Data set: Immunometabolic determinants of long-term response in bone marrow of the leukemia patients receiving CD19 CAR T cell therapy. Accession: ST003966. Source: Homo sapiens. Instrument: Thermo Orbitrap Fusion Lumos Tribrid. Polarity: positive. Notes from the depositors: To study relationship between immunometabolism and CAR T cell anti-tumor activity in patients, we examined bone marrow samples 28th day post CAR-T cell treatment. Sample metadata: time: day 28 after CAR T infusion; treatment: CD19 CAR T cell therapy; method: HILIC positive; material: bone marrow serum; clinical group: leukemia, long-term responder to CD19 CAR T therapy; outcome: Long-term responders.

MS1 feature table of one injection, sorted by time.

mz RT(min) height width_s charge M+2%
186.222 4.87 1.9e5 22 - -
119.086 4.87 1.6e5 14 - -
125.071 4.88 1.4e6 13 - -
256.300 4.88 5.7e5 34 1 -
217.105 4.88 2.6e5 13 - -
191.070 4.88 2.3e5 33 - -
178.071 4.88 2.0e5 46 - -
214.253 4.88 1.9e5 35 - -
367.238 4.88 1.5e5 15 - -
363.180 4.88 1.5e5 43 - -
114.066 4.91 1.6e6 5 - -
277.155 4.91 2.3e5 35 - -
74.098 4.91 2.1e5 20 - -
97.040 4.92 1.3e6 3 - -
178.286 4.92 4.6e5 5 - -
537.879 4.92 2.0e5 22 - -
227.184 4.92 1.8e5 14 - -
675.543 4.93 9.4e5 16 1 14
159.076 4.93 7.7e5 10 - -
689.559 4.93 4.0e5 16 - -
74.098 4.94 2.7e5 18 - -
97.040 4.96 1.3e6 9 - -
224.176 4.96 2.7e5 6 - -
446.080 4.96 2.0e5 31 - -
673.527 4.96 1.8e5 24 - -
176.128 4.96 1.8e5 8 - -
161.071 4.97 1.1e6 22 - -
368.279 4.97 9.8e5 13 1 -
220.133 4.97 9.3e5 65 - -
202.217 4.97 8.2e5 56 - -
156.113 4.97 5.9e5 38 - -
274.274 4.97 4.6e5 30 - -
165.139 4.97 2.7e5 6 - -
242.284 4.97 2.2e5 35 - -
218.212 4.97 1.9e5 21 - -
187.071 4.97 1.6e5 13 - -
186.994 4.98 2.8e5 9 - -
109.076 4.98 2.3e5 11 - -
261.131 4.98 1.9e5 3 - -
130.159 4.99 1.0e6 26 1 -
344.228 4.99 2.4e5 28 - -
111.092 5.00 3.4e5 71 - -
213.113 5.00 2.5e5 21 - -
95.086 5.00 2.5e5 25 - -
84.064 5.00 1.7e5 29 - -
203.220 5.00 1.6e5 10 - -
191.154 5.01 3.2e5 55 - -
152.047 5.01 3.0e5 35 - -
482.293 5.01 2.8e5 15 - -
178.123 5.01 2.0e5 18 - -
200.997 5.01 1.9e5 30 - -
102.128 5.02 1.6e6 8 - -
81.045 5.02 1.4e6 15 - -
177.139 5.02 4.3e5 22 - -
200.237 5.02 2.0e5 20 - -
128.082 5.02 1.6e5 13 - -
491.283 5.02 1.5e5 3 - -
139.123 5.03 1.2e6 33 1 -
97.076 5.03 9.9e5 14 - -
517.331 5.03 4.9e5 13 - -
285.123 5.03 2.2e5 12 - -
115.123 5.03 1.9e5 15 - -
441.332 5.03 1.8e5 9 - -
148.112 5.03 1.5e5 15 - -
178.289 5.04 9.3e5 9 - -
490.981 5.04 5.4e5 54 - -
219.174 5.04 2.9e5 16 - -
214.988 5.04 2.0e5 2 - -
130.159 5.05 1.1e6 2 - -
178.287 5.05 5.9e5 3 - -
386.075 5.05 5.4e5 23 - -
496.285 5.05 2.5e5 3 - -
227.049 5.05 2.2e5 20 - -
344.280 5.06 1.1e6 9 1 -
454.389 5.06 2.1e5 6 - -
369.348 5.06 1.8e5 10 - -
222.149 5.06 1.6e5 9 - -
568.340 5.07 1.4e6 30 1 -
283.086 5.07 1.7e5 6 - -
480.345 5.08 6.2e5 25 1 -
548.369 5.08 3.0e5 25 - -
280.174 5.08 2.2e5 25 - -
786.599 5.08 2.1e5 10 - -
448.342 5.08 1.8e5 6 - -
500.304 5.09 2.5e5 16 - -
230.248 5.09 2.3e5 20 - -
150.112 5.09 2.2e5 47 - -
81.045 5.10 1.5e6 10 - -
112.050 5.10 1.4e6 14 - -
430.065 5.10 1.2e6 47 1 -
97.076 5.10 9.4e5 17 - -
88.076 5.10 9.2e5 61 - -
452.374 5.10 2.1e5 5 - -
509.343 5.10 1.8e5 7 - -
527.379 5.10 1.6e5 7 - -
428.373 5.11 1.3e6 5 1 -
547.358 5.11 9.3e5 30 - -
366.264 5.11 2.3e5 14 - -
450.357 5.11 1.9e5 5 - -
196.126 5.11 1.6e5 14 - -
488.983 5.12 9.1e5 56 - -
248.064 5.12 1.9e5 5 - -
192.175 5.13 3.5e5 17 - -
268.999 5.13 2.9e5 20 - -
99.092 5.13 2.4e5 36 - -
115.087 5.13 1.7e5 5 - -
300.134 5.13 1.6e5 6 - -
102.128 5.14 1.3e6 12 - -
130.159 5.14 1.2e6 15 - -
238.191 5.14 2.3e5 13 - -
104.992 5.14 2.0e5 9 - -
594.376 5.14 1.8e5 5 - -
242.223 5.16 3.7e5 14 - -
167.076 5.16 2.2e5 3 - -
125.090 5.16 1.8e5 7 - -
446.180 5.16 1.6e5 3 - -
472.218 5.17 2.2e5 7 - -
227.086 5.18 3.4e5 14 - -
315.171 5.18 2.5e5 12 - -
489.987 5.18 2.4e5 21 - -
87.092 5.18 2.2e5 30 - -
277.191 5.19 2.8e5 13 - -
299.162 5.19 2.6e5 37 - -
157.170 5.19 2.3e5 17 - -
787.666 5.20 6.7e5 6 1 -
422.327 5.20 4.7e5 5 - -
496.395 5.20 4.5e5 15 - -
486.122 5.20 2.6e5 14 - -
330.264 5.20 2.0e5 51 - -
504.307 5.20 1.8e5 13 - -
799.667 5.21 4.3e5 5 - -
783.636 5.21 3.9e5 5 - -
785.652 5.21 1.4e6 5 1 -
178.288 5.22 1.1e6 3 - -
394.295 5.22 8.2e5 5 1 -
248.170 5.22 6.6e5 20 - -
396.311 5.23 7.9e5 4 - -
757.621 5.24 7.8e5 3 - -
759.635 5.24 7.8e5 3 - -
358.295 5.24 6.5e5 5 - -
543.326 5.24 5.0e5 18 - -
677.557 5.24 3.0e5 3 - -
503.296 5.24 2.6e5 13 - -
339.289 5.24 1.8e5 3 - -
81.045 5.25 1.4e6 5 - -
727.574 5.25 7.7e5 4 1 -
580.408 5.25 2.6e5 9 - -
182.190 5.25 1.9e5 10 - -
111.058 5.25 1.8e5 4 - -
124.084 5.26 5.0e5 18 - -
479.332 5.26 2.1e5 6 - -
715.575 5.26 2.0e5 3 - -
392.280 5.27 5.4e5 4 - -
103.054 5.27 2.4e5 9 - -
350.158 5.27 2.0e5 12 - -
453.176 5.27 1.8e5 23 - -
178.288 5.28 1.3e6 6 - -
717.589 5.28 4.1e5 3 - -
127.050 5.28 2.0e5 31 - -
178.291 5.29 1.3e6 5 - -
508.339 5.29 8.3e5 15 - -
98.984 5.29 8.0e5 6 - -
78.175 5.29 6.3e5 3 - -
725.557 5.29 5.6e5 5 1 -
125.000 5.29 5.6e5 4 - -
578.393 5.29 4.6e5 5 - -
175.087 5.29 4.4e5 18 - -
78.176 5.29 2.5e5 3 - -
78.286 5.29 2.2e5 3 - -
723.541 5.29 2.1e5 3 - -
127.087 5.29 2.1e5 20 - -
554.392 5.30 1.4e6 6 1 -
508.376 5.30 1.0e6 10 1 -
478.330 5.30 6.3e5 15 - -
77.951 5.30 3.5e5 3 - -
663.453 5.30 2.0e5 9 - -
483.328 5.31 1.3e6 10 1 -
313.274 5.31 1.9e5 11 - -
169.061 5.32 7.7e5 41 - -
516.306 5.32 5.0e5 4 - -
182.165 5.32 2.8e5 10 - -
492.309 5.32 2.5e5 8 - -
687.543 5.32 1.8e5 3 - -
182.129 5.32 1.8e5 7 - -
673.527 5.33 1.6e6 4 1 -
482.360 5.33 1.3e6 9 1 -
526.292 5.33 7.1e5 16 1 -
271.093 5.33 4.7e5 12 - -
300.134 5.33 2.0e5 12 - -
109.076 5.33 1.7e5 6 - -
416.338 5.33 1.6e5 2 - -
356.279 5.34 1.3e6 5 1 -
129.102 5.34 6.4e5 25 - -
366.264 5.34 6.0e5 4 - -
196.144 5.34 4.4e5 26 - -
661.527 5.34 2.8e5 4 - -
81.045 5.35 1.2e6 3 - -
647.512 5.35 8.0e5 4 - -
210.160 5.35 4.7e5 13 - -
146.980 5.35 2.1e5 6 - -
187.071 5.35 2.0e5 7 - -
457.304 5.35 1.8e5 4 - -
132.102 5.35 1.7e5 6 - -
506.360 5.36 4.5e5 5 - -
490.292 5.36 4.1e5 2 - -
157.134 5.36 2.2e5 5 - -
163.050 5.36 2.2e5 9 - -
249.160 5.36 2.0e5 6 - -
128.107 5.36 1.8e5 9 - -
200.997 5.36 1.6e5 7 - -
371.327 5.36 1.5e5 5 - -
205.134 5.36 1.5e5 3 - -
480.308 5.37 1.4e6 12 - -
502.292 5.37 7.7e5 13 - -
141.066 5.37 6.6e5 16 - -
312.131 5.37 5.3e5 8 - -
180.088 5.37 3.4e5 7 - -
446.080 5.37 3.0e5 8 - -
130.065 5.37 2.5e5 7 - -
224.176 5.37 1.9e5 6 - -
340.248 5.38 1.2e6 5 1 -
97.076 5.38 8.3e5 19 - -
82.053 5.38 4.4e5 25 - -
343.295 5.38 2.9e5 6 - -
145.076 5.38 2.3e5 9 - -
228.020 5.38 2.2e5 6 - -
412.306 5.38 2.0e5 5 - -
414.322 5.38 1.9e5 4 - -
302.215 5.39 8.1e5 3 - -
219.057 5.39 7.7e5 23 - -
502.326 5.39 2.1e5 3 - -
211.180 5.39 1.7e5 4 - -
136.062 5.39 1.6e5 6 - -
112.059 5.40 7.0e5 28 - -
455.296 5.40 3.7e5 8 - -
481.312 5.40 3.4e5 8 - -
330.264 5.40 3.2e5 8 - -
187.098 5.40 3.1e5 8 - -
137.107 5.40 2.6e5 15 - -
444.380 5.40 2.6e5 9 - -
150.112 5.40 2.3e5 9 - -
95.086 5.40 1.5e5 7 - -
280.174 5.41 4.8e5 5 - -
479.296 5.41 4.6e5 8 - -
196.181 5.41 2.5e5 18 - -
178.123 5.41 1.9e5 7 - -
125.000 5.42 6.4e5 6 - -
552.402 5.42 4.4e5 3 - -
165.139 5.42 2.5e5 5 - -
172.087 5.42 2.4e5 5 - -
88.051 5.42 2.3e5 7 - -
181.028 5.42 2.3e5 9 - -
358.259 5.42 2.0e5 4 - -
100.076 5.42 1.6e5 9 - -
123.080 5.42 1.6e5 7 - -
158.154 5.43 1.5e6 12 - -
570.354 5.43 1.5e6 4 1 -
454.293 5.43 1.2e6 10 - -
550.386 5.43 1.0e6 3 1 -
572.369 5.43 4.5e5 3 - -
300.201 5.43 3.3e5 5 - -
166.072 5.43 3.0e5 7 - -
537.879 5.43 2.2e5 6 - -
719.570 5.43 1.9e5 3 - -
296.150 5.43 1.7e5 7 - -
95.060 5.43 3.4e5 62 - -
115.123 5.43 2.8e5 12 - -
289.220 5.43 2.7e5 5 - -
115.087 5.43 2.3e5 8 - -
111.057 5.43 1.8e5 8 - -
548.369 5.44 1.3e6 3 1 -
566.322 5.44 5.2e5 4 - -
538.387 5.44 4.2e5 3 - -
337.274 5.44 2.0e5 11 - -
386.290 5.45 5.0e5 3 - -
338.232 5.45 3.8e5 5 - -
112.050 5.45 3.7e5 8 - -
582.424 5.46 1.3e6 3 1 -
130.591 5.47 3.6e5 2 - -
178.292 5.48 1.4e6 7 - -
130.084 5.48 4.2e5 3 - -
534.296 5.49 9.8e5 3 - -
453.175 5.49 6.7e5 5 - -
126.136 5.50 8.3e5 48 - -
124.335 5.50 5.7e5 3 - -
488.213 5.51 6.0e5 10 - -
288.253 5.51 3.8e5 15 - -
87.092 5.51 3.8e5 19 - -
516.306 5.52 9.7e5 3 - -
438.298 5.52 9.7e5 2 - -
242.223 5.52 5.2e5 10 - -
445.177 5.52 3.2e5 17 - -
162.066 5.52 2.1e5 9 - -
492.309 5.53 6.9e5 2 - -
144.982 5.53 3.0e5 21 - -
352.165 5.53 3.0e5 2 - -
115.087 5.53 2.3e5 7 - -
175.087 5.53 2.1e5 13 - -
92.037 5.53 2.1e5 16 - -
163.050 5.53 1.7e5 13 - -
114.091 5.53 1.7e5 20 - -
141.102 5.53 1.6e5 3 - -
490.291 5.54 1.1e6 3 - -
337.274 5.54 8.9e5 2 - -
312.217 5.54 8.6e5 6 1 -
479.296 5.54 7.0e5 2 - -
277.078 5.54 4.0e5 3 - -
88.051 5.54 3.3e5 13 - -
166.072 5.54 3.2e5 3 - -
226.180 5.54 2.8e5 10 - -
141.066 5.54 2.7e5 10 - -
160.080 5.54 2.1e5 9 - -
262.192 5.54 2.1e5 11 - -
380.168 5.54 1.7e5 16 - -
427.167 5.54 1.7e5 11 - -
118.123 5.55 1.2e6 8 - -
101.107 5.55 6.8e5 21 - -
313.274 5.55 6.2e5 2 - -
528.307 5.55 6.1e5 3 - -
412.306 5.55 3.6e5 2 - -
298.115 5.55 3.5e5 5 - -
721.506 5.55 1.6e5 14 - -
627.534 5.56 8.7e5 2 1 -
122.096 5.56 4.6e5 28 - -
94.136 5.56 4.3e5 5 - -
129.066 5.56 2.8e5 11 - -
385.274 5.56 2.4e5 2 - -
484.254 5.56 2.3e5 17 - -
217.105 5.56 2.2e5 16 - -
305.197 5.57 1.6e6 7 1 -
504.307 5.57 1.4e6 2 1 -
158.154 5.57 1.4e6 4 1 -
428.069 5.57 1.4e6 23 - -
341.305 5.57 6.3e5 2 - -
146.060 5.57 5.5e5 5 - -
118.065 5.57 4.8e5 9 - -
524.274 5.57 4.5e5 2 1 -
144.081 5.57 4.4e5 6 - -
210.160 5.57 4.3e5 12 - -
137.071 5.57 3.8e5 14 - -
361.274 5.57 3.7e5 3 - -
400.254 5.57 2.7e5 10 - -
220.133 5.57 2.6e5 15 - -
228.020 5.57 2.6e5 22 - -
466.292 5.57 2.4e5 2 - -
170.060 5.57 2.1e5 3 - -
285.095 5.57 2.1e5 16 - -
312.115 5.57 2.0e5 16 - -
218.092 5.57 1.8e5 14 - -
773.302 5.57 1.8e5 6 - -
136.062 5.57 1.7e5 16 - -
339.289 5.58 8.0e5 2 - -
388.306 5.58 6.0e5 2 - -
601.519 5.58 4.3e5 2 - -
269.100 5.58 3.9e5 15 - -
486.197 5.58 3.3e5 3 - -
267.207 5.58 2.8e5 15 - -
300.217 5.58 2.5e5 6 - -
599.503 5.58 2.4e5 2 - -
261.068 5.58 1.7e5 6 - -
488.983 5.58 1.5e5 9 - -
603.534 5.59 9.8e5 2 1 19
386.290 5.59 5.5e5 3 1 -
533.254 5.59 2.5e5 15 - -
296.149 5.59 1.6e5 12 - -
125.071 5.59 1.5e5 18 - -
125.107 5.60 1.0e6 9 - -
500.275 5.60 7.7e5 2 1 -
337.274 5.60 7.5e5 2 - -
577.518 5.60 4.8e5 3 1 -
358.259 5.60 3.0e5 6 - -
544.119 5.60 2.0e5 2 - -
585.271 5.61 1.0e6 4 1 -
476.276 5.61 9.5e5 3 1 -
130.065 5.61 8.4e5 3 - -
540.366 5.61 7.7e5 2 - -
313.274 5.61 7.4e5 2 - -
81.045 5.61 7.1e5 5 - -
575.503 5.61 6.8e5 3 1 -
440.277 5.61 4.1e5 3 - -
436.282 5.61 3.1e5 2 - -
152.047 5.61 2.8e5 22 - -
116.107 5.61 2.1e5 11 - -
462.262 5.61 1.9e5 2 - -
266.166 5.61 1.6e5 16 - -
460.218 5.62 5.7e5 3 - -
105.066 5.62 5.3e5 8 - -
465.173 5.62 2.8e5 3 - -
384.274 5.62 2.2e5 3 - -
314.142 5.62 2.1e5 5 - -
510.319 5.62 2.1e5 4 - -
225.135 5.62 1.5e5 14 - -
452.277 5.63 6.0e5 2 - -
457.304 5.63 1.9e5 17 - -
317.157 5.63 1.8e5 8 - -
210.993 5.64 3.9e5 21 - -
87.055 5.64 3.3e5 13 - -
202.217 5.64 3.3e5 24 - -
490.280 5.64 1.6e5 13 - -
126.066 5.64 1.6e5 10 - -
